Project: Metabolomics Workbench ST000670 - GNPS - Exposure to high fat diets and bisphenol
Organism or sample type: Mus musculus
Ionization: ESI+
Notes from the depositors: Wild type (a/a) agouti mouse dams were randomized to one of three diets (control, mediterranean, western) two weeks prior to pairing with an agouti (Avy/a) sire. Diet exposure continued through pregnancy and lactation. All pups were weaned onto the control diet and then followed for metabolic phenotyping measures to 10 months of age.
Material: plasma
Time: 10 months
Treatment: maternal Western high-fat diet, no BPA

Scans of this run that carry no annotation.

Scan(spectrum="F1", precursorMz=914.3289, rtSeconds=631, mzs=[608.8571, 609.8661, 610.8724, 611.8787, 612.8853, 613.8909, 623.4994, 905.7576, 914.3280], intensities=[20, 237, 260, 191, 104, 39, 27, 999, 960])

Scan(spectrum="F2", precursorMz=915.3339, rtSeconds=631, mzs=[609.8649, 610.8731, 611.8805, 612.8848, 613.8912, 614.8930, 615.5316, 905.7602, 913.8176, 915.3348], intensities=[65, 356, 352, 216, 74, 11, 9, 13, 8, 999])

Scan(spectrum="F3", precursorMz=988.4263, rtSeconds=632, mzs=[88.1124, 613.8927, 906.7584, 918.3504, 941.8267, 988.4296], intensities=[84, 133, 58, 129, 999, 528])

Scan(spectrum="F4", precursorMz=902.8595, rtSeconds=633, mzs=[339.2900, 340.2929, 563.5033, 575.5032, 576.5090, 577.5195, 578.5238, 579.5272, 589.5206, 600.5059, 601.5179, 602.5245, 603.5295, 604.5393, 605.5428, 627.5373, 628.5389, 629.5435, 862.7850, 867.7726, 885.7839, 899.9139], intensities=[31, 29, 172, 49, 28, 264, 392, 359, 117, 73, 279, 725, 999, 401, 444, 38, 138, 195, 189, 53, 367, 42])

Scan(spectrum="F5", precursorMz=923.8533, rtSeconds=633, mzs=[265.2526, 339.2882, 340.2936, 575.5028, 576.5067, 577.5179, 578.5226, 579.5256, 600.5041, 601.5168, 602.5215, 603.5264, 604.5369, 605.5399, 607.5507, 627.5261, 628.5374, 629.5439, 867.7741, 885.7819, 902.8088, 923.8537], intensities=[28, 29, 37, 22, 42, 163, 348, 330, 49, 220, 598, 878, 383, 440, 27, 35, 125, 227, 49, 177, 999, 37])

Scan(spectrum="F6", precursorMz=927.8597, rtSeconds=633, mzs=[289.2549, 315.2705, 339.2914, 340.2951, 576.5099, 577.5215, 578.5247, 600.5087, 601.5217, 602.5244, 603.5371, 604.5405, 626.5239, 627.5370, 628.5403, 629.5537, 630.5570, 653.5524, 654.5563, 892.7868, 910.7965, 924.8412], intensities=[43, 50, 74, 38, 49, 288, 440, 57, 102, 187, 414, 684, 40, 554, 999, 109, 231, 166, 413, 121, 889, 77])

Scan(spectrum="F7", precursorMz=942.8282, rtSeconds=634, mzs=[339.2880, 577.5140, 578.5226, 591.5320, 603.5358, 604.5405, 617.5507, 627.5329, 628.5378, 630.5610, 634.6608, 639.5354, 651.5280, 653.5518, 654.5494, 892.7842, 910.7999, 921.7862, 927.8138, 927.8414, 938.8144, 942.8356], intensities=[35, 47, 73, 124, 99, 127, 177, 99, 185, 43, 32, 113, 47, 44, 82, 38, 86, 106, 113, 50, 999, 374])

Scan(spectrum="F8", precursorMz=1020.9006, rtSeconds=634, mzs=[88.1128, 629.5502, 631.5801, 651.5301, 653.5452, 655.5660, 677.5457, 941.7999, 959.8066, 976.8328, 984.7240, 984.7537, 984.7988, 984.8922, 985.3915, 1003.7114, 1020.8923], intensities=[50, 158, 21, 25, 39, 49, 42, 23, 84, 999, 44, 40, 148, 749, 30, 34, 327])

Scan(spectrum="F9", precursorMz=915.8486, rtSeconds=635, mzs=[369.3501, 575.4998, 577.5192, 589.5179, 591.5345, 601.5187, 602.5220, 603.5339, 604.5399, 615.5324, 616.5400, 617.5518, 618.5510, 871.7762, 888.7999, 898.7878], intensities=[37, 52, 47, 577, 211, 208, 80, 257, 30, 141, 118, 55, 91, 42, 999, 40])

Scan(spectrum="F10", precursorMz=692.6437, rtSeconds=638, mzs=[147.1165, 161.1323, 369.3522, 370.3558, 371.3593, 675.5976], intensities=[20, 21, 414, 999, 598, 26])

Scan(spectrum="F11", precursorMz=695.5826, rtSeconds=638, mzs=[135.1167, 147.1160, 148.1198, 161.1331, 162.1352, 175.1476, 233.2288, 244.2138, 258.2311, 259.2388, 260.2454, 288.2765, 327.2289, 369.3511, 370.3546, 371.3578, 372.3597, 580.5353, 675.5960, 692.6229, 693.3452], intensities=[21, 39, 21, 41, 23, 22, 21, 20, 27, 31, 21, 24, 105, 455, 999, 670, 41, 118, 21, 280, 25])

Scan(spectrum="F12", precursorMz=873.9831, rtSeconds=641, mzs=[184.0733, 263.2350, 265.2514, 573.4894, 574.4874, 575.5021, 576.5079, 576.5437, 577.5189, 578.5172, 599.4985, 600.5049, 601.5194, 602.5210, 603.5388, 786.5790, 786.6047, 787.6008, 856.7423, 856.7729, 857.7426, 870.9928], intensities=[115, 69, 52, 104, 282, 999, 600, 44, 419, 76, 142, 363, 402, 298, 221, 111, 285, 67, 74, 132, 93, 70])
